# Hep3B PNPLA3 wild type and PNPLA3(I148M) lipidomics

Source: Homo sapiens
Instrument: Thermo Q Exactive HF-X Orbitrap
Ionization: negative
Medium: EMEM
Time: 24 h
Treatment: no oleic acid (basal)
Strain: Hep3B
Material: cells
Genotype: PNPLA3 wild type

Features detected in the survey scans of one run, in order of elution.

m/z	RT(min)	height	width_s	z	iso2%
735.582	12.13	1.9e5	28	-	-
608.507	12.13	9.3e4	6	-	-
670.555	12.13	6.4e4	6	-	-
302.827	12.13	6.0e4	10	-	-
728.600	12.13	5.3e4	9	-	-
295.228	12.13	4.8e4	7	-	-
582.263	12.15	1.2e5	7	2	-
1290.035	12.15	1.1e5	5	1	-
586.628	12.15	9.4e4	8	-	-
582.242	12.15	9.1e4	7	-	-
578.435	12.15	8.9e4	5	-	-
280.983	12.15	6.6e4	15	-	-
741.566	12.15	5.9e4	7	-	-
1120.024	12.15	5.7e4	4	-	-
227.092	12.15	5.4e4	13	-	-
425.400	12.16	1.5e5	62	-	-
888.497	12.16	1.3e5	8	-	-
882.481	12.16	1.2e5	9	-	-
1121.027	12.16	7.9e4	4	-	-
782.495	12.16	7.4e4	16	-	-
696.487	12.17	2.1e5	8	1	-
669.550	12.17	1.7e5	9	-	-
1275.793	12.17	1.0e5	7	1	-
892.607	12.17	8.6e4	8	-	-
831.646	12.17	6.1e4	13	-	-
499.435	12.17	5.8e4	18	-	-
762.599	12.19	2.2e5	17	-	-
735.519	12.19	1.7e5	7	1	-
846.526	12.19	1.6e5	10	1	-
570.510	12.19	1.1e5	8	-	-
737.678	12.19	9.7e4	10	1	-
621.521	12.19	8.4e4	6	-	-
454.435	12.19	6.8e4	23	-	-
523.509	12.19	4.6e4	14	-	-
288.936	12.19	3.9e4	7	-	-
473.282	12.20	1.6e5	23	-	-
481.462	12.20	1.3e5	39	-	-
788.588	12.20	1.3e5	8	1	-
1122.715	12.20	1.1e5	7	1	-
934.649	12.20	1.0e5	9	-	-
